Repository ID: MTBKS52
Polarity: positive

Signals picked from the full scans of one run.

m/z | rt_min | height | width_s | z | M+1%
112.962 | 11.34 | 1.2e1 | 4 | - | -
169.981 | 11.34 | 1.0e1 | 4 | - | -
111.982 | 11.35 | 1.2e1 | 3 | - | -
558.175 | 11.36 | 2.0e1 | 5 | - | -
537.305 | 11.36 | 1.3e1 | 4 | - | -
241.890 | 11.37 | 1.9e1 | 8 | - | -
156.984 | 11.37 | 1.5e1 | 3 | - | -
488.265 | 11.37 | 3.0e1 | 5 | - | -
140.999 | 11.37 | 1.9e1 | 19 | - | -
469.240 | 11.38 | 6.1e1 | 10 | 1 | 27
184.986 | 11.38 | 2.9e1 | 6 | - | -
113.019 | 11.38 | 1.9e1 | 14 | - | -
337.285 | 11.38 | 1.8e1 | 5 | - | -
558.189 | 11.38 | 1.8e1 | 4 | - | -
506.281 | 11.38 | 1.3e1 | 4 | - | -
636.213 | 11.39 | 1.0e1 | 9 | - | -
110.020 | 11.40 | 3.5e1 | 33 | - | -
619.263 | 11.40 | 1.0e1 | 3 | - | -
563.200 | 11.40 | 1.0e1 | 5 | - | -
469.247 | 11.41 | 5.4e1 | 10 | 1 | 30
113.967 | 11.41 | 5.1e1 | 14 | - | -
634.226 | 11.42 | 9.1e0 | 8 | - | -
527.253 | 11.43 | 1.9e1 | 4 | - | -
288.633 | 11.43 | 1.1e1 | 5 | - | -
102.094 | 11.43 | 9.1e0 | 4 | - | -
452.252 | 11.44 | 2.6e1 | 7 | - | -
532.370 | 11.45 | 1.9e1 | 3 | - | -
546.384 | 11.45 | 9.8e0 | 4 | - | -
635.208 | 11.46 | 3.3e1 | 5 | - | -
497.327 | 11.47 | 3.8e1 | 5 | - | -
261.227 | 11.48 | 3.1e1 | 5 | - | -
569.252 | 11.48 | 1.5e1 | 6 | - | -
286.126 | 11.48 | 1.1e1 | 6 | - | -
309.211 | 11.48 | 1.1e1 | 3 | - | -
139.992 | 11.48 | 4.1e1 | 16 | - | -
113.014 | 11.48 | 1.9e1 | 5 | - | -
111.984 | 11.48 | 1.1e1 | 10 | - | -
596.298 | 11.48 | 9.1e0 | 4 | - | -
633.214 | 11.49 | 2.0e1 | 5 | - | -
632.207 | 11.49 | 1.5e1 | 7 | - | -
144.992 | 11.49 | 8.1e0 | 4 | - | -
532.358 | 11.50 | 3.9e1 | 6 | - | -
241.885 | 11.50 | 2.1e1 | 4 | - | -
243.889 | 11.50 | 9.1e0 | 3 | - | -
523.295 | 11.51 | 2.0e1 | 6 | - | -
568.242 | 11.52 | 2.0e1 | 3 | - | -
507.275 | 11.53 | 2.6e1 | 8 | - | -
158.009 | 11.53 | 1.1e1 | 8 | - | -
241.889 | 11.54 | 1.7e1 | 4 | - | -
165.995 | 11.54 | 8.7e0 | 5 | - | -
469.247 | 11.55 | 3.9e1 | 7 | - | -
522.307 | 11.56 | 6.1e1 | 2 | - | -
489.256 | 11.56 | 1.7e1 | 5 | - | -
480.302 | 11.57 | 1.5e1 | 4 | - | -
117.967 | 11.57 | 1.1e1 | 3 | - | -
140.994 | 11.58 | 1.7e1 | 6 | - | -
460.293 | 11.59 | 8.1e0 | 4 | - | -
141.963 | 11.59 | 5.9e1 | 11 | - | -
186.963 | 11.59 | 3.5e1 | 6 | - | -
169.981 | 11.59 | 1.1e1 | 8 | - | -
101.008 | 11.59 | 8.1e0 | 8 | - | -
100.011 | 11.60 | 1.3e1 | 15 | - | -
145.961 | 11.61 | 1.7e1 | 6 | - | -
182.973 | 11.62 | 1.7e1 | 4 | - | -
113.967 | 11.63 | 5.0e1 | 62 | - | -
560.200 | 11.63 | 1.1e1 | 7 | - | -
337.279 | 11.64 | 3.9e1 | 7 | - | -
101.510 | 11.64 | 8.1e0 | 4 | - | -
471.241 | 11.64 | 8.1e0 | 3 | - | -
184.989 | 11.64 | 3.6e1 | 10 | - | -
488.260 | 11.64 | 2.5e1 | 4 | - | -
354.277 | 11.64 | 2.0e1 | 3 | - | -
117.961 | 11.64 | 1.3e1 | 4 | - | -
558.174 | 11.64 | 1.2e1 | 4 | - | -
130.968 | 11.66 | 2.1e1 | 25 | - | -
597.311 | 11.66 | 1.9e1 | 10 | - | -
158.002 | 11.66 | 1.1e1 | 2 | - | -
140.960 | 11.66 | 9.2e0 | 3 | - | -
561.178 | 11.66 | 9.1e0 | 4 | - | -
130.011 | 11.66 | 9.1e0 | 10 | - | -
579.295 | 11.67 | 4.1e1 | 7 | - | -
560.378 | 11.67 | 9.1e0 | 3 | - | -
112.519 | 11.68 | 2.1e1 | 7 | - | -
522.302 | 11.69 | 4.4e1 | 4 | - | -
279.236 | 11.69 | 4.0e1 | 13 | - | -
115.966 | 11.69 | 3.0e1 | 11 | - | -
143.964 | 11.70 | 3.3e1 | 39 | - | -
101.077 | 11.70 | 1.2e1 | 7 | - | -
537.312 | 11.72 | 2.5e1 | 5 | - | -
633.228 | 11.73 | 8.1e0 | 7 | - | -
111.982 | 11.74 | 1.6e1 | 7 | - | -
153.982 | 11.74 | 8.5e0 | 5 | - | -
113.018 | 11.75 | 2.3e1 | 19 | - | -
112.521 | 11.75 | 2.1e1 | 4 | - | -
139.994 | 11.76 | 4.5e1 | 3 | - | -
497.346 | 11.76 | 1.1e1 | 5 | - | -
140.997 | 11.78 | 1.8e1 | 13 | - | -
489.261 | 11.81 | 2.0e1 | 4 | - | -
158.008 | 11.81 | 1.3e1 | 5 | - | -
145.958 | 11.82 | 1.5e1 | 3 | - | -
102.094 | 11.82 | 1.0e1 | 8 | - | -
111.521 | 11.83 | 4.1e1 | 50 | - | -
489.271 | 11.85 | 2.4e1 | 6 | - | -
112.961 | 11.85 | 1.4e1 | 2 | - | -
704.525 | 11.85 | 1.1e1 | 6 | - | -
337.285 | 11.86 | 2.1e1 | 4 | - | -
184.989 | 11.86 | 2.9e1 | 5 | - | -
241.886 | 11.86 | 1.9e1 | 4 | - | -
112.518 | 11.88 | 2.2e1 | 11 | - | -
100.014 | 11.88 | 1.4e1 | 13 | - | -
223.984 | 11.90 | 9.8e0 | 6 | - | -
529.420 | 11.91 | 1.0e1 | 6 | - | -
459.335 | 11.91 | 8.1e0 | 6 | - | -
111.984 | 11.92 | 1.4e1 | 4 | - | -
499.413 | 11.92 | 1.0e1 | 3 | - | -
291.262 | 11.92 | 2.8e1 | 4 | - | -
522.285 | 11.92 | 2.0e1 | 5 | - | -
159.971 | 11.92 | 1.0e1 | 9 | - | -
445.329 | 11.93 | 3.3e1 | 4 | - | -
158.002 | 11.93 | 1.1e1 | 8 | - | -
114.018 | 11.93 | 8.1e0 | 6 | - | -
396.344 | 11.94 | 4.1e1 | 6 | - | -
128.954 | 11.94 | 2.8e1 | 23 | - | -
397.332 | 11.94 | 1.2e1 | 7 | - | -
440.366 | 11.95 | 5.5e1 | 18 | - | -
484.395 | 11.95 | 4.9e1 | 9 | - | -
379.309 | 11.95 | 4.7e1 | 5 | - | -
184.987 | 11.95 | 3.2e1 | 2 | - | -
241.885 | 11.95 | 1.6e1 | 6 | - | -
358.265 | 11.96 | 1.3e1 | 7 | - | -
469.414 | 11.96 | 8.1e0 | 5 | - | -
424.365 | 11.97 | 4.5e1 | 16 | - | -
366.337 | 11.97 | 3.7e1 | 4 | - | -
223.997 | 11.97 | 1.3e1 | 5 | - | -
186.964 | 11.97 | 3.0e1 | 5 | - | -
468.385 | 11.97 | 2.7e1 | 7 | - | -
402.294 | 11.97 | 1.6e1 | 7 | - | -
423.342 | 11.99 | 2.7e1 | 8 | - | -
182.975 | 11.99 | 2.7e1 | 4 | - | -
165.983 | 11.99 | 1.5e1 | 6 | - | -
507.284 | 11.99 | 1.3e1 | 10 | - | -
117.960 | 11.99 | 1.3e1 | 7 | - | -
169.986 | 11.99 | 9.1e0 | 6 | - | -
415.310 | 12.00 | 2.1e1 | 6 | - | -
158.006 | 12.00 | 1.1e1 | 7 | - | -
379.314 | 12.01 | 4.3e1 | 4 | - | -
140.999 | 12.01 | 2.5e1 | 9 | - | -
313.245 | 12.01 | 2.2e1 | 8 | - | -
352.312 | 12.01 | 1.5e1 | 10 | - | -
158.966 | 12.02 | 6.2e1 | 16 | - | -
349.303 | 12.02 | 2.1e1 | 10 | - | -
291.258 | 12.02 | 2.4e1 | 5 | - | -
616.487 | 12.03 | 1.6e1 | 7 | - | -
393.337 | 12.03 | 9.1e0 | 5 | - | -
417.238 | 12.03 | 8.1e0 | 4 | - | -
454.304 | 12.04 | 6.0e1 | 7 | - | -
109.519 | 12.04 | 8.1e0 | 4 | - | -
445.320 | 12.05 | 4.5e1 | 11 | - | -
468.394 | 12.05 | 2.2e1 | 7 | - | -
243.890 | 12.05 | 1.3e1 | 7 | - | -
184.986 | 12.06 | 4.9e1 | 7 | - | -
322.305 | 12.06 | 1.4e1 | 3 | - | -
467.371 | 12.06 | 1.2e1 | 4 | - | -
381.337 | 12.07 | 9.6e0 | 3 | - | -
142.994 | 12.08 | 8.1e0 | 5 | - | -
130.971 | 12.08 | 1.8e1 | 4 | - | -
101.073 | 12.08 | 1.6e1 | 8 | - | -
102.095 | 12.08 | 9.1e0 | 8 | - | -
241.888 | 12.09 | 2.9e1 | 15 | - | -
137.971 | 12.09 | 1.1e1 | 4 | - | -
484.390 | 12.10 | 4.4e1 | 4 | - | -
277.183 | 12.10 | 2.4e1 | 4 | - | -
423.348 | 12.10 | 2.0e1 | 5 | - | -
350.323 | 12.10 | 1.0e1 | 8 | - | -
163.994 | 12.11 | 8.1e0 | 4 | - | -
577.389 | 12.11 | 8.1e0 | 3 | - | -
158.963 | 12.12 | 5.0e1 | 4 | - | -
579.302 | 12.12 | 1.7e1 | 8 | - | -
402.300 | 12.12 | 1.6e1 | 7 | - | -
130.967 | 12.12 | 1.5e1 | 5 | - | -
396.337 | 12.13 | 3.2e1 | 9 | - | -
371.286 | 12.13 | 2.1e1 | 4 | - | -
144.981 | 12.13 | 8.1e0 | 4 | - | -
139.992 | 12.13 | 5.1e1 | 23 | - | -
379.318 | 12.13 | 3.2e1 | 6 | - | -
101.011 | 12.13 | 1.0e1 | 4 | - | -
357.267 | 12.14 | 5.3e1 | 18 | - | -
379.311 | 12.14 | 4.8e1 | 7 | - | -
523.362 | 12.14 | 1.7e1 | 5 | - | -
401.295 | 12.16 | 5.9e1 | 8 | - | -
522.366 | 12.16 | 4.8e1 | 13 | - | -
454.299 | 12.16 | 4.7e1 | 10 | - | -
366.334 | 12.16 | 3.9e1 | 4 | - | -
411.355 | 12.16 | 1.1e1 | 4 | - | -
110.020 | 12.17 | 4.2e1 | 55 | - | -
140.996 | 12.19 | 2.4e1 | 6 | - | -
371.276 | 12.19 | 2.3e1 | 5 | - | -
111.980 | 12.20 | 1.0e1 | 6 | - | -
115.966 | 12.21 | 3.0e1 | 9 | - | -
497.345 | 12.22 | 4.1e1 | 5 | - | -
454.305 | 12.22 | 4.0e1 | 6 | - | -
143.962 | 12.22 | 3.8e1 | 14 | - | -
284.914 | 12.23 | 8.1e0 | 3 | - | -
130.967 | 12.25 | 1.9e1 | 10 | - | -
165.992 | 12.25 | 1.6e1 | 9 | - | -
140.957 | 12.25 | 9.5e0 | 3 | - | -
153.957 | 12.25 | 9.1e0 | 4 | - | -
101.069 | 12.26 | 1.2e1 | 6 | - | -
335.270 | 12.27 | 2.7e1 | 6 | - | -
142.994 | 12.29 | 1.6e1 | 3 | - | -
371.290 | 12.30 | 1.6e1 | 6 | - | -
158.010 | 12.30 | 9.1e0 | 3 | - | -
366.370 | 12.30 | 1.2e1 | 5 | - | -
139.991 | 12.31 | 5.0e1 | 13 | - | -
100.011 | 12.31 | 1.3e1 | 6 | - | -
154.996 | 12.31 | 1.1e1 | 5 | - | -
433.241 | 12.31 | 9.1e0 | 5 | - | -
137.970 | 12.32 | 1.2e1 | 8 | - | -
184.989 | 12.34 | 4.7e1 | 29 | - | -
243.889 | 12.34 | 2.4e1 | 6 | - | -
165.995 | 12.35 | 1.4e1 | 4 | - | -
101.010 | 12.35 | 1.2e1 | 7 | - | -
512.434 | 12.35 | 1.0e1 | 5 | - | -
186.968 | 12.36 | 3.8e1 | 9 | - | -
101.509 | 12.37 | 1.1e1 | 6 | - | -
137.965 | 12.38 | 1.0e1 | 6 | - | -
143.964 | 12.39 | 4.6e1 | 16 | - | -
100.014 | 12.40 | 1.3e1 | 9 | - | -
433.241 | 12.41 | 8.8e0 | 4 | - | -
600.455 | 12.41 | 8.1e0 | 4 | - | -
241.888 | 12.42 | 2.2e1 | 8 | - | -
245.882 | 12.42 | 9.4e0 | 4 | - | -
130.972 | 12.43 | 1.4e1 | 7 | - | -
137.972 | 12.43 | 1.4e1 | 4 | - | -
284.918 | 12.43 | 1.1e1 | 8 | - | -
125.965 | 12.43 | 1.1e1 | 3 | - | -
182.981 | 12.44 | 2.6e1 | 8 | - | -
101.073 | 12.44 | 1.6e1 | 9 | - | -
112.519 | 12.45 | 2.6e1 | 40 | - | -
140.995 | 12.46 | 3.7e1 | 9 | - | -
114.020 | 12.46 | 8.1e0 | 9 | - | -
522.363 | 12.47 | 4.3e1 | 20 | - | -
155.008 | 12.47 | 9.1e0 | 4 | - | -
102.093 | 12.47 | 8.8e0 | 9 | - | -
139.990 | 12.48 | 5.6e1 | 12 | - | -
158.966 | 12.48 | 5.5e1 | 24 | - | -
115.970 | 12.48 | 3.1e1 | 8 | - | -
141.987 | 12.48 | 2.7e1 | 4 | - | -
433.246 | 12.48 | 9.1e0 | 4 | - | -
138.975 | 12.49 | 1.1e1 | 7 | - | -
561.399 | 12.49 | 8.1e0 | 5 | - | -
272.883 | 12.50 | 8.1e0 | 5 | - | -
165.985 | 12.52 | 2.5e1 | 6 | - | -
101.008 | 12.52 | 1.4e1 | 7 | - | -
130.968 | 12.52 | 1.5e1 | 3 | - | -
149.025 | 12.53 | 2.5e1 | 4 | - | -
556.448 | 12.53 | 1.3e1 | 3 | - | -
145.959 | 12.53 | 1.3e1 | 4 | - | -
156.993 | 12.54 | 1.1e1 | 4 | - | -
117.961 | 12.55 | 1.6e1 | 4 | - | -
138.979 | 12.58 | 1.4e1 | 5 | - | -
223.988 | 12.58 | 1.2e1 | 5 | - | -
111.525 | 12.59 | 4.0e1 | 8 | - | -
184.986 | 12.60 | 4.8e1 | 4 | - | -
245.892 | 12.60 | 9.1e0 | 3 | - | -
141.961 | 12.61 | 4.7e1 | 9 | - | -
182.968 | 12.61 | 2.9e1 | 12 | - | -
101.076 | 12.61 | 1.2e1 | 4 | - | -
260.891 | 12.61 | 8.1e0 | 5 | - | -
241.889 | 12.62 | 2.1e1 | 5 | - | -
158.009 | 12.62 | 1.1e1 | 5 | - | -
156.992 | 12.63 | 1.1e1 | 5 | - | -
112.961 | 12.63 | 9.1e0 | 6 | - | -
556.435 | 12.63 | 8.5e0 | 3 | - | -
512.427 | 12.64 | 2.0e1 | 7 | - | -
101.071 | 12.64 | 1.6e1 | 9 | - | -
114.016 | 12.64 | 1.0e1 | 8 | - | -
335.267 | 12.65 | 1.5e1 | 5 | - | -
451.367 | 12.66 | 1.2e1 | 4 | - | -
149.025 | 12.67 | 2.2e1 | 4 | - | -
140.997 | 12.68 | 3.2e1 | 33 | - | -
182.978 | 12.69 | 3.0e1 | 5 | - | -
111.984 | 12.69 | 1.7e1 | 3 | - | -
112.966 | 12.70 | 8.1e0 | 3 | - | -
113.966 | 12.72 | 4.6e1 | 30 | - | -
165.994 | 12.72 | 1.5e1 | 4 | - | -
117.959 | 12.72 | 1.3e1 | 7 | - | -
452.389 | 12.72 | 1.0e1 | 4 | - | -
215.897 | 12.72 | 8.1e0 | 3 | - | -
113.018 | 12.74 | 2.9e1 | 29 | - | -
468.404 | 12.74 | 2.0e1 | 10 | - | -
258.898 | 12.74 | 1.1e1 | 2 | - | -
101.509 | 12.74 | 1.1e1 | 13 | - | -
243.886 | 12.75 | 2.2e1 | 4 | - | -
424.376 | 12.75 | 1.5e1 | 5 | - | -
130.969 | 12.76 | 1.1e1 | 11 | - | -
143.962 | 12.77 | 4.6e1 | 7 | - | -
473.360 | 12.77 | 2.6e1 | 4 | - | -
125.971 | 12.77 | 1.9e1 | 4 | - | -
101.010 | 12.77 | 9.1e0 | 5 | - | -
469.393 | 12.79 | 9.1e0 | 6 | - | -
451.373 | 12.79 | 8.1e0 | 3 | - | -
141.961 | 12.79 | 4.1e1 | 6 | - | -
137.967 | 12.80 | 1.4e1 | 8 | - | -
138.977 | 12.80 | 1.3e1 | 10 | - | -
125.966 | 12.80 | 9.1e0 | 4 | - | -
182.972 | 12.81 | 2.9e1 | 5 | - | -
156.988 | 12.81 | 1.4e1 | 6 | - | -
140.963 | 12.83 | 2.4e1 | 4 | - | -
117.969 | 12.83 | 1.0e1 | 4 | - | -
184.987 | 12.85 | 4.8e1 | 14 | - | -
363.314 | 12.85 | 2.3e1 | 7 | - | -
223.996 | 12.85 | 1.6e1 | 5 | - | -
100.965 | 12.85 | 9.1e0 | 6 | - | -
114.016 | 12.86 | 9.4e0 | 5 | - | -
112.971 | 12.86 | 8.1e0 | 5 | - | -
337.280 | 12.88 | 6.2e1 | 10 | 1 | 28
408.367 | 12.88 | 1.9e1 | 6 | - | -
438.388 | 12.88 | 1.2e1 | 3 | - | -
340.364 | 12.88 | 8.1e0 | 3 | - | -
101.072 | 12.89 | 1.5e1 | 4 | - | -
130.969 | 12.90 | 1.0e1 | 11 | - | -
149.024 | 12.90 | 9.1e0 | 8 | - | -
115.968 | 12.90 | 3.4e1 | 50 | - | -
385.296 | 12.91 | 2.1e1 | 9 | - | -
182.974 | 12.92 | 3.5e1 | 6 | - | -
407.340 | 12.94 | 1.0e1 | 5 | - | -
244.889 | 12.95 | 1.0e1 | 8 | - | -
114.018 | 12.96 | 1.1e1 | 5 | - | -
141.983 | 12.96 | 3.3e1 | 4 | - | -
165.989 | 12.96 | 1.5e1 | 9 | - | -
102.093 | 12.96 | 8.1e0 | 6 | - | -
184.991 | 12.97 | 5.0e1 | 6 | - | -
101.073 | 12.97 | 2.1e1 | 5 | - | -
128.951 | 12.97 | 1.5e1 | 2 | - | -
145.959 | 12.98 | 1.9e1 | 5 | - | -
452.404 | 12.99 | 9.1e0 | 5 | - | -
337.276 | 13.00 | 4.9e1 | 3 | - | -
100.013 | 13.00 | 2.1e1 | 24 | - | -
473.342 | 13.00 | 1.0e1 | 4 | - | -
158.962 | 13.01 | 3.8e1 | 5 | - | -
102.093 | 13.01 | 8.1e0 | 2 | - | -
142.992 | 13.02 | 1.3e1 | 5 | - | -
125.964 | 13.02 | 8.1e0 | 5 | - | -
113.968 | 13.03 | 3.5e1 | 16 | - | -
137.972 | 13.03 | 1.3e1 | 5 | - | -
256.918 | 13.03 | 1.3e1 | 4 | - | -
128.957 | 13.03 | 1.3e1 | 3 | - | -
178.991 | 13.03 | 1.0e1 | 4 | - | -
113.018 | 13.04 | 3.3e1 | 7 | - | -
113.964 | 13.04 | 3.0e1 | 9 | - | -
156.993 | 13.04 | 1.4e1 | 4 | - | -
100.964 | 13.04 | 7.9e0 | 4 | - | -
141.962 | 13.05 | 4.6e1 | 7 | - | -
158.965 | 13.05 | 3.3e1 | 15 | - | -
245.877 | 13.05 | 1.2e1 | 5 | - | -
890.562 | 13.06 | 8.1e0 | 3 | - | -
145.955 | 13.07 | 2.4e1 | 4 | - | -
101.012 | 13.07 | 1.0e1 | 10 | - | -
465.226 | 13.07 | 1.5e1 | 6 | 2 | 49
711.487 | 13.07 | 1.5e1 | 3 | - | -
284.914 | 13.07 | 1.3e1 | 4 | - | -
659.399 | 13.07 | 9.1e0 | 5 | - | -
531.399 | 13.08 | 2.2e1 | 7 | - | -
223.992 | 13.08 | 1.6e1 | 7 | - | -
117.963 | 13.09 | 1.6e1 | 12 | - | -
130.967 | 13.11 | 1.0e1 | 3 | - | -
341.264 | 13.11 | 9.6e0 | 6 | - | -
340.365 | 13.12 | 1.7e1 | 4 | - | -
184.987 | 13.13 | 5.5e1 | 8 | - | -
102.093 | 13.13 | 1.1e1 | 4 | - | -
241.895 | 13.14 | 2.4e1 | 3 | - | -
165.990 | 13.14 | 2.1e1 | 5 | - | -
137.971 | 13.14 | 1.4e1 | 5 | - | -
284.917 | 13.15 | 1.2e1 | 6 | - | -
112.960 | 13.15 | 1.0e1 | 6 | - | -
570.479 | 13.15 | 9.1e0 | 4 | - | -
101.509 | 13.16 | 1.7e1 | 23 | - | -
509.301 | 13.16 | 1.2e1 | 4 | - | -
110.021 | 13.17 | 2.8e1 | 6 | - | -
364.347 | 13.17 | 1.6e1 | 4 | - | -
313.909 | 13.17 | 1.3e1 | 4 | - | -
101.012 | 13.17 | 1.2e1 | 6 | - | -
457.229 | 13.17 | 9.1e0 | 5 | - | -
110.020 | 13.18 | 3.0e1 | 20 | - | -
338.286 | 13.18 | 1.7e1 | 5 | - | -
417.241 | 13.19 | 1.5e1 | 6 | - | -
142.991 | 13.20 | 2.3e1 | 5 | - | -
241.893 | 13.20 | 2.2e1 | 4 | - | -
145.958 | 13.20 | 2.2e1 | 5 | - | -
245.880 | 13.22 | 1.5e1 | 3 | - | -
418.250 | 13.23 | 9.1e0 | 4 | - | -
223.992 | 13.24 | 2.3e1 | 3 | - | -
101.075 | 13.25 | 1.7e1 | 7 | - | -
156.993 | 13.26 | 1.4e1 | 10 | - | -
417.251 | 13.28 | 1.9e1 | 5 | - | -
245.886 | 13.28 | 1.9e1 | 4 | - | -
142.995 | 13.28 | 1.5e1 | 3 | - | -
114.016 | 13.29 | 1.0e1 | 14 | - | -
340.358 | 13.29 | 9.8e0 | 2 | - | -
